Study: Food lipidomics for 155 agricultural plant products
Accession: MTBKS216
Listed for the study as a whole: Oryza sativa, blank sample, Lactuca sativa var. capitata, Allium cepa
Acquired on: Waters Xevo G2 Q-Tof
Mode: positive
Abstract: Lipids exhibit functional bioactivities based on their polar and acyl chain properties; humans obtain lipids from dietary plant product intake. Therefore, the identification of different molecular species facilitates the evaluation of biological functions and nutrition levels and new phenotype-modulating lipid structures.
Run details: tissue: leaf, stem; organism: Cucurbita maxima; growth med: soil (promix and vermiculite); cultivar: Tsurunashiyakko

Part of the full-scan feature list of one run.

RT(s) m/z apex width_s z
404 1463.991 1.3e3 9 -
404 1059.825 7.8e2 3 -
404 1460.950 5.8e2 4 -
404 595.475 5.8e2 3 -
404 786.600 5.4e2 1 -
404 552.548 3.7e2 2 -
405 565.557 1.1e3 8 1
405 784.552 4.4e2 4 -
405 913.767 4.0e2 2 -
405 171.149 3.8e2 6 -
405 638.587 3.3e2 2 -
405 749.615 1.4e3 2 -
405 582.583 6.4e2 4 -
405 392.287 4.6e2 8 -
405 757.536 3.7e2 3 -
405 537.522 3.5e2 5 -
405 908.523 3.5e2 5 -
405 850.704 4.1e2 2 -
405 672.641 3.3e2 5 -
405 897.716 3.1e2 6 -
406 636.569 1.0e3 6 -
406 871.731 8.3e2 4 -
406 863.699 4.0e2 5 -
406 338.348 3.9e2 2 -
406 671.475 3.1e2 5 -
406 689.500 8.8e2 9 -
406 895.535 7.0e2 10 -
406 712.493 6.3e2 4 -
406 573.488 5.7e2 5 -
406 595.489 5.5e2 9 -
406 856.523 3.4e2 3 -
406 784.611 3.3e2 2 -
407 749.632 1.4e3 6 -
407 886.750 6.3e2 5 -
407 1052.854 5.6e2 4 -
407 908.505 5.6e2 10 -
407 761.573 3.1e2 8 -
408 720.657 9.8e2 4 -
408 605.553 8.7e2 5 -
408 857.529 6.9e2 7 1
408 670.628 6.7e2 5 -
408 1052.829 4.8e2 6 1
408 759.557 4.4e2 4 -
408 1013.774 3.7e2 5 -
408 205.195 3.5e2 4 -
408 503.469 3.3e2 5 -
408 858.697 7.9e2 6 1
408 690.501 7.6e2 16 -
408 898.641 7.1e2 5 -
408 217.195 6.8e2 4 -
408 780.549 6.5e2 8 -
408 191.178 5.5e2 5 -
408 189.164 5.0e2 4 -
408 409.383 4.1e2 7 -
408 259.243 3.9e2 4 -
408 581.475 3.6e2 3 -
408 327.309 3.0e2 5 -
409 731.694 6.6e2 6 -
409 701.664 4.5e2 5 -
409 689.629 2.9e2 4 -
410 648.630 1.4e3 6 1
410 813.685 1.2e3 4 1
410 757.699 6.1e2 5 -
410 846.703 5.9e2 5 -
410 149.130 5.4e2 3 -
410 635.582 5.2e2 2 -
410 1438.986 5.2e2 5 1
410 631.597 9.6e2 4 -
410 809.573 7.8e2 5 -
410 129.105 3.1e2 9 -
410 1437.951 3.1e2 3 -
411 892.522 7.3e2 7 -
411 710.484 6.6e2 10 1
411 870.637 3.6e2 4 -
411 554.449 3.2e2 6 -
411 632.605 7.5e2 7 -
411 1464.998 5.6e2 9 1
411 908.262 5.1e2 3 1
411 907.253 3.8e2 5 -
411 338.345 3.8e2 5 -
412 898.673 7.1e2 4 -
412 906.263 5.3e2 5 -
412 648.614 4.7e2 7 -
412 688.569 4.2e2 5 -
412 167.034 3.0e2 5 -
413 557.520 1.0e3 3 -
413 759.590 4.8e2 3 1
413 575.494 4.5e2 4 -
413 800.736 4.3e2 5 -
413 786.602 4.2e2 9 -
413 886.613 3.7e2 4 -
413 973.525 3.5e2 4 -
413 939.769 3.2e2 4 -
413 922.688 1.1e3 5 -
413 1034.819 9.3e2 3 1
413 595.481 6.4e2 5 -
413 924.688 4.9e2 4 -
413 971.541 4.0e2 3 -
414 600.551 9.2e2 5 -
414 778.533 8.9e2 18 -
414 750.620 7.3e2 4 -
414 575.569 7.3e2 4 -
414 413.796 4.3e2 3 -
414 696.637 3.7e2 2 -
414 831.694 3.0e2 4 -
414 855.551 2.9e2 2 -
414 600.563 9.6e2 5 -
414 552.437 7.8e2 1 -
414 688.506 7.5e2 4 -
414 1465.956 5.2e2 2 -
414 716.525 4.5e2 6 -
414 895.525 4.4e2 2 -
414 970.535 3.5e2 5 -
414 814.662 3.0e2 6 1
415 749.627 9.6e2 5 -
415 831.716 5.8e2 4 -
415 1011.854 5.2e2 4 -
415 923.674 4.7e2 2 -
415 722.710 4.0e2 4 -
415 801.723 3.8e2 4 -
415 537.434 3.4e2 2 -
415 829.704 1.5e3 5 -
415 535.508 1.4e3 3 -
415 757.556 8.0e2 6 -
415 812.637 6.6e2 5 -
415 759.546 5.1e2 3 -
415 573.488 3.7e2 2 -
415 897.687 3.4e2 3 -
415 149.025 8.3e2 5 -
415 778.549 7.0e2 3 -
415 545.520 6.9e2 5 -
415 695.616 6.6e2 5 -
415 714.642 6.3e2 2 -
415 553.437 6.1e2 10 -
415 558.536 5.4e2 4 -
415 782.657 4.9e2 4 -
415 487.271 4.3e2 4 -
415 723.694 4.2e2 2 -
415 1438.973 4.1e2 5 -
415 485.771 3.8e2 2 2
415 554.451 3.3e2 3 -
415 594.472 3.0e2 4 -
415 190.959 8.3e2 7 -
415 784.573 7.1e2 6 1
415 712.490 6.9e2 6 -
415 830.720 6.4e2 2 -
415 898.690 4.8e2 6 -
415 888.685 4.1e2 2 -
415 1462.992 3.8e2 3 -
415 924.711 3.3e2 2 -
415 905.765 3.3e2 6 -
416 870.625 6.4e2 2 -
416 1466.003 5.6e2 5 -
416 898.658 5.5e2 6 -
416 886.747 5.0e2 3 -
416 767.647 3.1e2 3 -
416 695.602 5.9e2 7 -
416 573.500 5.0e2 2 -
416 719.697 4.3e2 2 -
416 715.500 3.6e2 1 -
416 760.583 3.4e2 6 -
416 714.524 2.9e2 3 -
416 830.651 6.0e2 4 -
416 759.567 5.8e2 3 -
416 1463.958 3.8e2 6 -
416 813.634 3.0e2 3 -
417 170.130 1.1e3 4 -
417 551.432 7.4e2 3 -
417 536.510 4.8e2 2 -
417 1078.846 4.7e2 3 -
417 898.727 4.6e2 4 -
417 167.037 4.2e2 8 -
417 828.654 8.2e2 6 -
417 876.700 7.9e2 4 -
417 877.719 7.6e2 3 -
417 734.672 3.6e2 8 -
418 425.377 3.7e2 4 -
418 805.521 1.0e3 4 -
418 577.555 8.4e2 4 -
418 896.710 6.2e2 7 -
418 784.553 5.4e2 3 -
418 409.383 4.0e2 3 -
418 717.668 3.9e2 3 -
418 563.570 3.2e2 3 -
418 842.596 3.0e2 7 -
419 697.630 1.4e3 4 1
419 582.582 6.0e2 6 -
419 846.297 5.8e2 5 -
419 693.441 4.9e2 5 -
420 755.682 1.2e3 5 1
420 147.928 8.0e2 5 -
420 803.525 8.0e2 4 -
420 722.651 7.2e2 6 -
420 603.552 5.6e2 4 -
420 338.343 5.3e2 4 -
420 693.456 4.0e2 7 -
420 581.586 1.5e3 4 -
420 885.719 1.0e3 6 -
420 578.580 5.9e2 4 -
420 279.161 4.6e2 3 -
